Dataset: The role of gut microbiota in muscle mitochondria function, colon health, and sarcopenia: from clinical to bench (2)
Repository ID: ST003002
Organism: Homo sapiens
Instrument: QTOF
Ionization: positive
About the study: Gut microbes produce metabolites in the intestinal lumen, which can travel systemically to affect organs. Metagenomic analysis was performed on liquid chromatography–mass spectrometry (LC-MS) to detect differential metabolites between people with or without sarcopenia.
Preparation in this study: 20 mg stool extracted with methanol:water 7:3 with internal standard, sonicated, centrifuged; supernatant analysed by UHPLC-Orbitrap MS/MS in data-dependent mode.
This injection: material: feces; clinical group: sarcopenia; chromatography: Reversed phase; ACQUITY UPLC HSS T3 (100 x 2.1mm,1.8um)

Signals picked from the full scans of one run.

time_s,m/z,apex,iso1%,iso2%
356,360.237,5.2e2,-,-
356,545.310,3.3e2,-,-
356,99.979,2.9e2,-,-
356,213.148,5.2e2,-,-
357,313.153,2.7e2,-,-
357,611.342,5.4e2,-,-
357,363.177,2.9e2,-,-
358,283.190,5.1e2,-,-
358,305.172,9.4e2,-,-
359,261.101,2.3e2,-,-
359,247.169,4.7e2,-,-
359,293.172,4.1e2,-,-
359,235.131,3.8e2,-,-
360,331.165,7.0e2,-,-
360,463.266,5.8e2,-,-
360,325.199,5.5e2,-,-
360,246.243,4.0e2,-,-
360,311.221,3.5e2,-,-
360,237.148,3.0e2,-,-
361,207.137,2.9e2,-,-
361,241.180,5.7e2,-,-
361,361.174,4.4e2,-,-
361,225.184,3.7e2,-,-
361,253.180,3.2e2,-,-
362,298.274,1.3e3,-,-
362,437.251,2.8e2,-,-
363,397.227,6.6e2,-,-
363,297.159,6.0e2,-,-
363,186.119,3.7e2,-,-
363,465.281,3.0e2,-,-
363,82.998,2.4e2,-,-
363,275.175,1.1e3,-,-
363,299.136,4.7e2,-,-
363,269.105,3.0e2,-,-
363,150.092,2.6e2,-,-
363,175.028,2.5e2,-,-
364,260.128,6.0e2,-,-
364,281.174,5.4e2,-,-
364,321.168,4.0e2,-,-
364,563.353,2.9e2,-,-
364,363.187,2.7e2,-,-
365,378.248,3.5e2,-,-
365,381.311,1.7e3,23,-
365,472.243,5.8e2,-,-
365,529.890,3.3e2,-,-
366,448.326,1.1e3,-,-
366,107.967,3.6e2,-,-
366,469.255,3.4e2,-,-
367,716.318,4.6e2,-,-
367,235.169,4.4e2,-,-
367,385.342,8.7e2,-,-
367,99.980,2.8e2,-,-
368,333.203,4.4e2,-,-
368,439.316,3.9e2,-,-
368,263.162,5.1e2,-,-
368,427.267,3.9e2,-,-
368,479.259,3.8e2,-,-
368,346.259,3.2e2,-,-
369,443.287,1.0e3,-,-
369,363.190,7.8e2,-,-
369,240.988,3.6e2,-,-
369,416.351,4.2e2,-,-
370,247.086,6.0e2,-,-
372,301.156,1.5e3,-,-
372,298.274,1.2e3,-,-
372,251.057,3.3e2,-,-
373,89.060,7.5e2,-,-
373,345.181,4.1e2,-,-
373,327.043,3.2e2,-,-
373,243.099,2.0e3,-,-
373,303.111,1.8e3,-,-
373,287.134,5.2e2,-,-
373,306.085,4.7e2,-,-
373,589.299,3.5e2,-,-
374,222.170,1.1e3,-,-
374,385.113,5.2e2,-,-
374,145.123,4.9e2,-,-
375,178.123,4.4e2,-,-
375,324.157,8.4e2,-,-
376,323.183,1.5e3,-,-
376,250.112,7.7e2,-,-
376,517.312,3.6e2,-,-
378,411.271,3.2e2,-,-
379,240.988,3.4e2,-,-
379,187.064,3.8e2,-,-
379,99.979,3.2e2,-,-
380,227.163,3.4e2,-,-
380,94.041,4.8e2,-,-
381,325.200,3.6e2,-,-
381,230.248,1.6e3,-,-
381,247.172,6.2e2,-,-
382,256.263,4.1e2,-,-
383,209.153,3.2e2,-,-
383,107.070,2.5e2,-,-
384,465.329,8.6e2,-,-
385,107.967,3.9e2,-,-
385,229.140,3.3e2,-,-
386,406.352,8.6e2,-,-
386,181.122,4.0e2,-,-
386,281.173,3.2e2,-,-
387,465.281,4.2e2,-,-
387,529.889,3.3e2,-,-
387,295.227,1.2e3,-,-
387,302.174,4.1e2,-,-
387,239.163,3.5e2,-,-
388,290.269,4.5e2,-,-
388,516.269,4.5e2,-,-
390,285.123,4.2e2,-,-
390,611.282,2.8e2,-,-
390,613.298,9.3e2,43,-
390,223.169,6.4e2,-,-
391,353.230,1.1e3,-,-
391,241.180,5.5e2,-,-
391,263.162,4.9e2,-,-
391,607.311,3.9e2,-,-
391,360.237,3.4e2,-,-
392,296.230,2.4e2,-,-
393,302.215,5.0e2,-,-
393,209.154,3.6e2,-,-
394,453.281,3.7e2,-,-
395,295.145,3.4e2,-,-
395,365.277,1.9e3,19,-
395,451.266,8.3e2,-,-
395,381.252,3.5e2,-,-
396,486.259,1.4e3,31,-
396,313.237,6.1e2,-,-
396,484.243,4.4e2,-,-
396,485.250,4.0e2,-,-
396,502.254,4.8e2,-,-
397,266.152,2.9e2,-,-
398,405.310,1.3e3,28,-
398,867.614,6.7e2,-,-
398,95.085,5.9e2,-,-
398,461.277,6.8e2,-,-
398,193.159,6.0e2,-,-
398,81.070,4.7e2,-,-
398,345.166,3.5e2,-,-
399,211.169,6.3e2,-,-
399,175.148,5.1e2,-,-
399,109.101,4.3e2,-,-
399,611.342,6.0e2,-,-
399,279.093,3.2e2,-,-
400,272.259,1.2e3,-,-
400,88.048,2.7e2,-,-
400,254.248,6.3e2,-,-
401,158.154,7.4e2,-,-
401,465.281,3.3e2,-,-
401,463.265,2.7e2,-,-
402,367.208,3.1e2,-,-
402,545.342,2.6e2,-,-
403,393.261,5.1e2,-,-
403,369.224,4.2e2,-,-
403,283.190,3.5e2,-,-
403,625.358,1.1e3,31,-
403,267.196,3.9e2,-,-
403,342.227,3.0e2,-,-
403,275.201,2.9e2,-,-
404,347.195,9.0e2,-,-
404,321.169,4.1e2,-,-
405,441.272,9.1e2,-,-
405,401.279,3.6e2,-,-
405,409.256,3.2e2,-,-
405,255.194,2.8e2,-,-
405,480.212,9.7e2,-,-
405,419.289,4.8e2,-,-
405,130.159,4.5e2,-,-
405,240.987,3.3e2,-,-
406,256.263,4.2e2,-,-
406,489.280,3.0e2,-,-
406,107.070,2.7e2,-,-
406,493.313,2.5e2,-,-
407,399.358,3.1e2,-,-
408,316.284,4.1e2,-,-
408,463.312,3.9e2,-,-
408,445.260,2.6e2,-,-
408,346.258,8.4e2,-,-
408,407.300,5.1e2,-,-
408,360.236,3.1e2,-,-
409,328.248,8.7e2,-,-
409,411.271,7.1e2,-,-
409,367.208,3.4e2,-,-
409,409.257,3.1e2,-,-
409,157.974,2.8e2,-,-
410,338.967,6.1e2,-,-
411,333.203,1.1e3,-,-
411,529.889,4.2e2,-,-
411,293.210,1.2e3,-,-
411,109.065,3.7e2,-,-
412,97.065,5.6e2,-,-
412,237.184,2.8e2,-,-
413,291.229,1.6e3,-,-
413,351.214,9.4e2,-,-
414,426.321,3.9e2,-,-
414,401.280,8.8e2,-,-
414,277.179,8.3e2,-,-
414,255.195,4.1e2,-,-
414,359.182,3.8e2,-,-
415,441.272,1.3e3,29,-
415,335.183,6.5e2,-,-
415,319.190,5.8e2,-,-
415,295.189,3.2e2,-,-
415,419.289,1.0e3,-,-
416,655.274,1.0e3,43,-
416,157.974,3.0e2,-,-
416,459.282,1.8e3,27,-
417,437.300,1.0e3,-,-
417,360.237,3.4e2,-,-
417,99.980,3.1e2,-,-
418,267.196,3.2e2,-,-
418,507.292,3.1e2,-,-
419,298.274,1.1e3,-,-
419,280.264,5.0e2,-,-
419,221.153,3.2e2,-,-
419,186.119,2.7e2,-,-
419,364.269,4.2e2,-,-
420,286.274,1.7e3,22,-
420,95.085,4.8e2,-,-
420,515.296,3.0e2,-,-
420,261.101,2.8e2,-,-
420,459.318,1.8e3,28,-
420,435.271,3.3e2,-,-
421,349.198,6.8e2,-,-
421,395.277,4.7e2,-,-
421,387.300,4.1e2,-,-
421,427.293,3.1e2,-,-
421,491.297,4.4e2,-,-
421,277.177,3.3e2,-,-
422,447.273,2.5e2,-,-
422,289.191,4.6e2,-,-
422,321.169,4.0e2,-,-
422,467.297,3.3e2,-,-
422,482.405,2.4e2,-,-
423,347.182,1.7e3,-,-
423,247.169,1.4e3,-,-
423,396.310,8.7e2,-,-
423,325.200,4.8e2,-,-
424,253.216,5.6e2,-,-
424,275.200,3.4e2,-,-
424,517.312,4.4e2,-,-
424,535.321,3.5e2,-,-
424,317.247,3.2e2,-,-
425,237.185,3.5e2,-,-
425,287.139,3.3e2,-,-
425,393.261,1.1e3,25,-
425,519.328,3.2e2,-,-
426,425.337,1.6e3,-,-
426,298.274,9.8e2,-,-
426,189.091,1.2e3,-,-
426,621.328,7.5e2,-,-
426,280.263,4.8e2,-,-
426,643.308,2.9e2,-,-
428,617.329,9.8e2,34,-
429,180.102,7.1e2,-,-
429,635.312,5.2e2,-,-
430,330.207,3.8e2,-,-
430,277.178,2.7e2,-,-
430,411.272,2.9e2,-,-
432,337.235,3.5e2,-,-
432,240.987,4.3e2,-,-
433,311.221,6.4e2,-,-
433,195.138,4.2e2,-,-
433,591.315,4.0e2,-,-
433,491.298,3.7e2,-,-
433,447.271,3.2e2,-,-
433,275.201,2.6e2,-,-
433,391.284,1.8e3,22,-
433,423.317,5.2e2,-,-
433,535.322,2.8e2,-,-
434,393.261,8.7e2,-,-
434,493.313,4.8e2,-,-
434,373.274,4.2e2,-,-
434,323.183,3.4e2,-,-
435,380.316,1.0e3,-,-
435,82.998,2.9e2,-,-
436,459.263,7.0e2,-,-
436,95.085,2.6e2,-,-
437,863.584,7.2e2,-,-
438,301.293,5.7e2,-,-
438,335.219,9.1e2,-,-
438,258.279,6.2e2,-,-
438,305.174,5.3e2,-,-
438,187.064,3.2e2,-,-
439,493.315,2.9e2,-,-
440,390.357,8.8e2,-,-
440,433.255,5.4e2,-,-
440,347.221,3.9e2,-,-
440,270.279,1.2e3,-,-
441,702.492,1.2e3,50,-
441,432.238,8.3e2,-,-
441,445.302,6.4e2,-,-
441,449.250,5.5e2,-,-
441,405.307,4.7e2,-,-
441,437.193,1.4e3,-,-
441,453.167,4.6e2,-,-
441,485.322,4.4e2,-,-
442,119.085,7.8e2,-,-
442,337.235,5.3e2,-,-
442,297.242,4.8e2,-,-
442,409.256,4.2e2,-,-
442,279.231,3.4e2,-,-
444,708.587,4.7e2,-,-
444,459.262,1.2e3,-,-
445,330.264,3.7e2,-,-
445,286.238,3.4e2,-,-
446,286.144,9.3e2,-,-
446,240.987,3.7e2,-,-
446,329.005,3.3e2,-,-
446,221.154,3.1e2,-,-
447,491.296,4.0e2,-,-
447,364.269,3.3e2,-,-
447,269.211,1.2e3,-,-
447,529.889,4.3e2,-,-
447,493.314,4.1e2,-,-
447,461.333,4.0e2,-,-
447,533.307,3.7e2,-,-
447,535.323,3.4e2,-,-
447,545.343,3.0e2,-,-
447,223.169,3.0e2,-,-
448,357.279,1.9e3,23,-
448,519.328,7.5e2,-,-
448,473.287,4.4e2,-,-
448,447.271,4.0e2,-,-
448,521.344,3.9e2,-,-
448,95.085,3.7e2,-,-
448,475.302,2.8e2,-,-
448,251.200,7.7e2,-,-
449,281.247,6.0e2,-,-
449,517.313,5.8e2,-,-
449,228.196,2.6e2,-,-
449,353.230,2.7e2,-,-
450,581.238,9.8e2,53,-
450,433.256,5.4e2,-,-
450,583.253,4.0e2,-,-
450,517.348,4.5e2,-,-
450,297.242,3.2e2,-,-
450,437.287,2.9e2,-,-
451,291.194,8.2e2,-,-
451,337.235,4.8e2,-,-
451,326.305,3.8e2,-,-
452,595.348,1.6e3,36,-
452,649.355,5.5e2,-,-
453,107.967,4.5e2,-,-
455,474.227,1.2e3,-,-
455,789.465,8.0e2,46,-
455,434.312,4.4e2,-,-
455,421.317,1.4e3,29,-
455,407.301,6.6e2,-,-
456,371.326,6.5e2,-,-
456,335.219,3.5e2,-,-
457,435.271,1.1e3,-,-
457,351.214,4.4e2,-,-
457,435.321,8.4e2,-,-
457,430.316,6.9e2,-,-
457,433.255,6.5e2,-,-
457,417.310,6.1e2,-,-
457,529.889,2.5e2,-,-
458,473.286,3.8e2,-,-
458,346.257,3.1e2,-,-
458,595.347,3.9e2,-,-
459,690.565,7.6e2,54,-
459,426.261,7.2e2,-,-
459,337.251,3.8e2,-,-
459,517.347,3.0e2,-,-
459,408.310,1.4e3,26,-
459,449.335,1.2e3,32,-
459,498.243,1.1e3,-,-
459,309.258,1.0e3,-,-
459,882.501,6.7e2,44,-
459,904.490,3.9e2,-,-
459,861.499,3.5e2,-,-
460,604.403,4.7e2,-,-
460,521.343,3.9e2,-,-
460,409.341,3.5e2,-,-
461,447.270,5.2e2,-,-
461,519.328,5.0e2,-,-
461,545.311,1.3e3,32,-
461,81.070,2.7e2,-,-
462,827.468,8.1e2,-,-
462,517.312,3.7e2,-,-
462,499.338,3.7e2,-,-
463,473.264,8.7e2,-,-
463,383.210,5.1e2,-,-
464,91.055,1.5e3,-,-
464,846.440,1.0e3,50,-
464,107.086,8.4e2,-,-
464,446.253,7.5e2,-,-
464,397.201,5.3e2,-,-
464,867.369,4.8e2,-,-
464,89.060,2.7e2,-,-
464,460.269,1.5e3,23,-
464,751.436,5.1e2,-,-
464,77.039,4.3e2,-,-
465,295.117,7.5e2,-,-
465,702.493,3.8e2,-,-
466,569.308,1.3e3,33,-
466,346.331,2.9e2,-,-
467,406.295,1.7e3,29,-
467,417.311,1.4e3,30,-
467,435.321,1.4e3,35,-
467,499.339,8.9e2,-,-
